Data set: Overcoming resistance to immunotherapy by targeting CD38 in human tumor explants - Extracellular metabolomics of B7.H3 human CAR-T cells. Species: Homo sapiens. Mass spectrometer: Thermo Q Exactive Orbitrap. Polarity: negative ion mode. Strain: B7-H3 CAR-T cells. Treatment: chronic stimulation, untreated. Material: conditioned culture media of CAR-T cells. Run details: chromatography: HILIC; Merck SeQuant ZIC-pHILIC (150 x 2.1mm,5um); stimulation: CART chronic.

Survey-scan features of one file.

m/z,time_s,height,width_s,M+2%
174.954,860,8.1e5,35,-
232.924,862,1.9e6,182,-
101.024,863,2.5e6,151,-
128.035,863,2.5e6,67,-
235.078,863,4.9e5,22,-
313.930,863,3.6e5,15,-
130.087,864,1.2e6,9,-
95.980,864,8.8e5,38,-
235.953,864,3.8e5,13,-
187.120,866,1.2e6,20,-
232.976,866,3.8e5,14,-
233.924,866,2.7e5,183,-
210.931,869,3.7e5,162,-
116.983,869,3.1e5,62,-
208.934,870,8.8e5,167,-
347.025,871,1.5e6,15,4
272.992,871,4.1e5,18,-
333.046,873,3.1e5,40,-
286.911,877,3.6e5,168,-
130.087,881,1.1e6,29,-
198.954,881,9.6e5,301,-
292.891,881,4.9e5,148,-
116.928,884,2.0e6,36,-
273.882,884,1.2e6,48,-
435.045,884,1.1e6,14,-
192.911,884,9.0e5,39,-
195.905,886,2.6e6,46,3
350.860,886,1.2e6,53,-
270.888,887,3.2e5,39,-
196.903,888,6.7e5,41,-
274.880,888,5.4e5,47,-
351.860,889,3.2e5,48,-
258.920,890,7.4e5,176,-
149.009,894,5.1e5,12,-
174.947,894,2.7e5,85,-
130.087,898,1.0e6,86,-
96.977,901,5.4e5,37,-
114.933,902,1.1e6,11,-
364.879,902,2.8e5,12,19
276.931,906,3.9e5,171,-
96.969,909,1.1e6,60,-
244.534,919,8.2e5,13,-
490.077,920,3.9e5,14,-
184.000,922,5.8e5,13,-
129.019,923,4.3e5,107,-
336.898,927,6.7e5,126,-
474.842,928,2.8e5,72,-
238.891,929,1.4e6,20,-
406.902,933,1.1e6,129,-
145.098,933,7.5e5,62,-
135.945,933,5.5e5,102,-
128.035,937,2.1e6,55,-
113.024,937,5.6e5,26,-
484.879,939,4.8e5,116,-
170.997,943,3.6e5,169,-
94.993,950,4.3e5,70,-
242.961,952,3.0e5,299,-
310.902,959,4.9e5,152,-
467.141,964,2.8e5,150,-
96.969,974,8.5e5,70,-
328.925,974,4.6e5,166,-
95.980,975,7.0e5,26,-
250.947,975,3.4e5,169,-
411.089,977,3.0e5,143,-
113.024,979,5.4e5,100,-
298.913,984,3.5e5,168,-
128.035,987,1.9e6,9,-
128.035,994,1.9e6,15,-
95.980,994,6.7e5,27,-
270.007,994,5.1e5,19,6
89.024,996,2.8e6,74,-
130.087,999,8.9e5,50,-
100.985,1011,1.1e6,163,-
124.040,1012,6.5e5,20,-
101.024,1013,1.5e6,21,-
128.035,1015,1.8e6,11,-
94.993,1019,5.7e5,66,-
172.970,1022,3.9e5,183,-
320.895,1023,2.8e5,163,-
128.035,1024,1.8e6,23,-
116.928,1026,7.7e5,38,-
313.930,1029,3.9e5,38,-
96.970,1038,6.8e5,21,-
94.993,1038,6.1e5,25,-
124.040,1041,8.3e5,20,-
120.972,1044,3.4e5,52,-
200.957,1044,3.1e5,10,-
101.024,1045,1.4e6,24,-
266.928,1045,4.7e5,13,-
244.905,1045,4.4e5,7,-
130.087,1046,1.1e6,27,-
372.893,1046,4.1e5,8,-
416.841,1046,3.1e5,8,-
294.920,1048,6.3e5,6,-
350.870,1048,4.0e5,10,-
162.952,1049,1.1e6,10,-
306.921,1049,4.0e5,11,-
408.854,1050,4.7e5,6,-
162.905,1051,3.0e5,8,-
180.926,1052,9.0e5,31,-
242.944,1052,6.1e5,9,-
168.961,1052,5.7e5,37,-
84.009,1052,5.1e5,56,-
601.805,1053,1.8e6,24,-
294.919,1053,1.3e6,14,-
246.897,1053,1.1e6,21,-
228.916,1053,8.2e5,12,-
186.972,1053,4.9e5,16,-
230.947,1053,3.7e5,8,-
296.907,1055,2.8e6,31,-
580.311,1055,2.4e6,23,-
389.876,1055,1.5e6,21,-
655.290,1055,1.3e6,25,-
468.854,1055,1.1e6,25,-
780.755,1055,9.6e5,21,-
720.767,1055,7.2e5,24,-
134.973,1056,2.0e6,36,-
378.885,1056,1.3e6,29,-
984.175,1056,1.1e6,22,-
167.960,1056,9.8e5,30,-
880.717,1056,8.3e5,20,-
547.826,1057,3.0e6,28,-
754.419,1057,2.4e6,17,-
719.096,1057,2.1e6,17,-
454.351,1057,1.7e6,23,-
895.703,1057,1.6e6,20,-
932.695,1057,1.5e6,23,-
909.711,1057,1.2e6,24,-
833.743,1057,1.0e6,22,-
286.890,1057,9.9e5,20,-
888.042,1057,9.4e5,23,-
667.283,1057,8.9e5,22,-
82.975,1057,8.9e5,20,-
392.854,1057,8.5e5,24,-
853.057,1057,8.0e5,8,-
331.893,1057,7.7e5,18,-
803.745,1057,7.0e5,23,-
555.807,1057,5.4e5,6,-
646.788,1057,4.8e5,14,-
403.876,1057,4.2e5,7,-
979.345,1058,2.1e6,16,-
951.191,1058,1.9e6,17,-
767.751,1058,1.8e6,24,-
190.954,1058,1.7e6,34,-
931.024,1058,1.5e6,20,-
782.079,1058,1.5e6,18,-
204.970,1058,1.4e6,36,-
527.328,1058,1.2e6,23,-
972.685,1058,1.2e6,22,-
387.878,1058,1.1e6,22,-
830.738,1058,8.9e5,17,-
795.417,1058,8.6e5,8,-
434.855,1058,7.0e5,18,-
482.870,1058,6.6e5,28,-
586.816,1058,5.9e5,15,-
87.972,1058,5.9e5,22,-
100.218,1058,5.8e5,25,-
634.297,1058,3.3e5,7,-
508.834,1059,2.2e6,26,-
228.941,1059,2.1e6,31,-
124.001,1059,1.7e6,38,-
296.918,1059,1.6e6,29,-
343.896,1059,1.5e6,24,-
256.926,1059,1.5e6,33,-
79.865,1059,1.5e6,23,-
76.200,1059,1.2e6,21,-
73.978,1059,1.2e6,23,-
315.401,1059,1.1e6,20,-
352.862,1059,1.1e6,17,-
70.313,1059,1.1e6,24,-
653.794,1059,1.0e6,25,-
185.971,1059,9.4e5,29,-
70.311,1059,7.6e5,26,-
96.977,1059,5.9e5,41,-
180.970,1059,5.6e5,14,-
449.860,1059,4.8e5,13,-
91.740,1059,3.9e5,24,-
522.861,1059,3.5e5,7,-
182.923,1059,3.3e5,23,-
817.399,1060,2.0e6,17,-
228.919,1060,2.0e6,34,-
91.639,1060,1.8e6,24,-
156.955,1060,1.8e6,23,-
79.864,1060,1.3e6,21,-
896.038,1060,1.3e6,17,-
335.397,1060,1.2e6,28,-
746.755,1060,1.2e6,16,-
73.977,1060,9.8e5,24,-
966.681,1060,9.2e5,18,-
314.918,1060,9.1e5,26,-
82.087,1060,9.0e5,20,-
76.198,1060,8.9e5,24,-
417.861,1060,8.9e5,15,-
85.751,1060,7.6e5,24,-
85.752,1060,7.4e5,23,-
237.932,1060,6.7e5,32,-
886.727,1060,5.3e5,13,-
262.918,1060,5.2e5,8,-
373.884,1060,4.8e5,16,-
813.736,1061,2.9e6,11,-
269.927,1061,2.9e6,33,-
931.192,1061,2.8e6,17,-
898.208,1061,2.7e6,17,-
270.928,1061,2.0e6,33,-
732.427,1061,1.8e6,20,-
228.922,1061,1.6e6,32,-
790.074,1061,1.6e6,24,-
919.700,1061,1.5e6,13,-
739.429,1061,1.3e6,6,-
310.934,1061,1.2e6,31,-
909.369,1061,1.0e6,18,-
697.107,1061,1.0e6,16,-
207.953,1061,9.1e5,20,-
759.761,1061,8.4e5,13,-
817.734,1061,7.9e5,10,-
417.894,1061,7.2e5,15,-
540.818,1061,7.2e5,25,-
957.183,1061,5.1e5,13,-
360.892,1061,5.0e5,22,-
222.926,1061,4.5e5,13,-
506.869,1061,4.5e5,13,-
100.970,1061,3.1e5,17,-
295.404,1063,2.9e6,28,-
866.720,1063,2.5e6,17,-
271.937,1063,2.2e6,16,-
749.764,1063,2.0e6,21,-
648.118,1063,1.9e6,22,-
684.109,1063,1.6e6,15,-
183.983,1063,1.5e6,23,-
590.814,1063,1.5e6,23,-
845.395,1063,1.4e6,16,-
205.965,1063,1.4e6,18,-
294.885,1063,1.2e6,18,-
917.701,1063,1.1e6,16,-
705.772,1063,1.1e6,17,-
643.797,1063,1.1e6,18,-
100.001,1063,1.1e6,23,-
165.973,1063,1.0e6,7,-
384.875,1063,9.8e5,30,-
704.108,1063,9.7e5,8,-
356.903,1063,8.5e5,30,-
782.413,1063,8.1e5,14,-
944.691,1063,7.9e5,9,-
761.256,1063,7.3e5,22,-
773.250,1063,6.7e5,14,-
93.861,1063,5.7e5,18,-
867.221,1063,5.6e5,22,-
400.895,1064,2.2e6,29,-
311.929,1064,2.1e6,14,-
189.942,1064,2.1e6,36,-
838.394,1064,2.0e6,17,-
661.449,1064,1.8e6,11,-
825.395,1064,1.8e6,17,-
91.637,1064,1.7e6,22,-
768.084,1064,1.2e6,16,-
931.359,1064,1.0e6,18,-
103.411,1064,9.9e5,24,-
984.675,1064,9.5e5,26,-
901.382,1064,7.7e5,9,-
527.829,1064,7.6e5,25,-
93.859,1064,6.1e5,21,-
97.526,1064,5.5e5,16,-
99.746,1064,4.9e5,16,-
97.524,1064,4.8e5,17,-
369.385,1064,4.5e5,6,-
72.534,1064,3.7e5,13,-
803.071,1065,2.7e6,15,-
845.226,1065,2.7e6,22,-
909.034,1065,2.6e6,9,-
825.061,1065,2.5e6,16,-
277.924,1065,2.0e6,31,-
873.714,1065,1.8e6,20,-
400.889,1065,1.6e6,25,-
874.048,1065,1.3e6,16,-
270.942,1065,1.3e6,32,-
103.413,1065,1.0e6,23,-
377.901,1065,9.8e5,14,-
655.790,1065,9.8e5,17,-
82.085,1065,7.9e5,26,-
245.958,1065,7.1e5,18,-
402.371,1065,7.0e5,23,-
811.736,1065,6.8e5,21,-
814.237,1065,5.6e5,10,-
139.994,1065,5.1e5,13,-
99.748,1065,5.1e5,18,-
162.983,1065,3.6e5,9,-
966.013,1066,2.5e6,15,-
792.743,1066,2.3e6,18,-
860.384,1066,1.9e6,15,-
294.920,1066,1.9e6,15,-
548.827,1066,1.8e6,24,-
692.783,1066,1.8e6,25,-
400.845,1066,1.7e6,30,-
803.405,1066,1.5e6,18,-
454.851,1066,1.3e6,25,-
944.359,1066,1.2e6,23,-
400.832,1066,8.7e5,26,-
979.678,1066,8.2e5,8,-
614.301,1066,6.8e5,16,-
87.974,1066,5.5e5,23,-
83.725,1066,4.6e5,26,-
826.229,1066,4.6e5,10,-
142.982,1066,3.8e5,15,-
878.211,1067,2.7e6,21,-
683.775,1067,2.4e6,21,-
898.707,1067,2.1e6,20,-
855.729,1067,1.7e6,6,-
303.908,1067,1.5e6,25,-
313.917,1067,1.3e6,31,-
334.874,1067,1.2e6,21,-
161.976,1067,1.1e6,15,-
810.072,1067,1.0e6,9,-
732.761,1067,1.0e6,25,-
190.943,1067,9.9e5,26,-
188.956,1067,9.0e5,25,-
708.274,1067,7.6e5,13,-
254.928,1067,6.0e5,21,-
162.904,1067,4.8e5,21,-
242.944,1067,3.6e5,18,-
420.863,1068,1.7e6,6,-
162.969,1068,8.3e5,36,-
844.080,1068,6.5e5,20,-
163.015,1068,4.8e5,34,-
489.823,1068,4.7e5,11,-
122.024,1068,4.4e5,5,-
229.024,1068,3.8e5,19,-
121.029,1068,3.6e5,9,-
162.967,1069,2.2e6,34,-
228.943,1069,2.1e6,33,-
719.430,1069,1.5e6,18,-
966.348,1069,1.3e6,17,-
402.883,1069,8.1e5,22,-
349.389,1069,7.9e5,23,-
646.788,1069,5.1e5,8,-
163.994,1069,4.2e5,21,-
910.714,1069,3.9e5,7,-
171.960,1071,1.4e6,30,-
376.906,1071,1.2e6,28,-
416.898,1071,9.4e5,22,-
228.946,1071,8.2e5,31,-
162.965,1072,1.5e6,36,-
294.920,1072,1.4e6,6,-
157.123,1072,3.7e5,8,-
362.890,1073,1.4e6,31,-
759.409,1073,8.7e5,8,-
95.980,1073,7.7e5,93,-
141.981,1073,3.8e5,23,-
905.692,1074,1.4e6,10,-
991.660,1074,5.4e5,8,-
162.954,1075,1.6e6,19,-
830.051,1075,1.0e6,6,-
794.730,1075,9.6e5,6,-
958.677,1075,9.0e5,13,-
724.087,1075,7.6e5,5,-
900.695,1075,6.8e5,6,-
268.909,1075,6.3e5,8,-
462.338,1075,4.1e5,8,-
779.732,1076,2.7e6,9,-
799.728,1076,2.4e6,8,-
885.697,1076,1.7e6,8,-
852.713,1076,1.4e6,10,-
938.677,1076,1.2e6,7,-
694.265,1076,1.1e6,6,-
737.418,1076,8.9e5,7,-
843.385,1076,8.8e5,9,-
688.765,1076,7.0e5,6,-
587.797,1077,2.6e6,8,-
832.713,1077,1.6e6,9,-
674.269,1077,9.6e5,8,-
924.683,1077,9.6e5,8,-
727.251,1077,9.5e5,7,-
662.775,1077,8.9e5,7,-
621.286,1077,8.6e5,11,-
641.282,1077,6.5e5,9,-
986.660,1077,4.6e5,7,-
682.256,1077,4.3e5,8,-
266.928,1077,3.0e5,14,-
200.957,1077,2.6e5,17,-
461.836,1079,2.8e6,8,-
668.763,1079,1.9e6,9,-
787.719,1079,1.5e6,8,-
376.370,1079,1.2e6,10,-
807.714,1079,1.1e6,7,-
880.694,1079,9.3e5,7,-
82.975,1079,8.4e5,15,-
913.679,1079,7.0e5,7,-
629.273,1079,6.7e5,6,-
893.684,1079,5.7e5,7,-
606.788,1079,5.4e5,7,-
774.729,1079,5.1e5,8,-
568.303,1079,5.1e5,8,-
764.734,1079,5.0e5,6,-
428.850,1079,4.7e5,10,-
496.826,1079,4.0e5,9,-
648.767,1080,2.9e6,7,-
681.755,1080,2.9e6,7,-
595.784,1080,2.1e6,8,-
575.788,1080,1.7e6,8,-
342.883,1080,1.6e6,11,-
409.356,1080,1.6e6,9,-
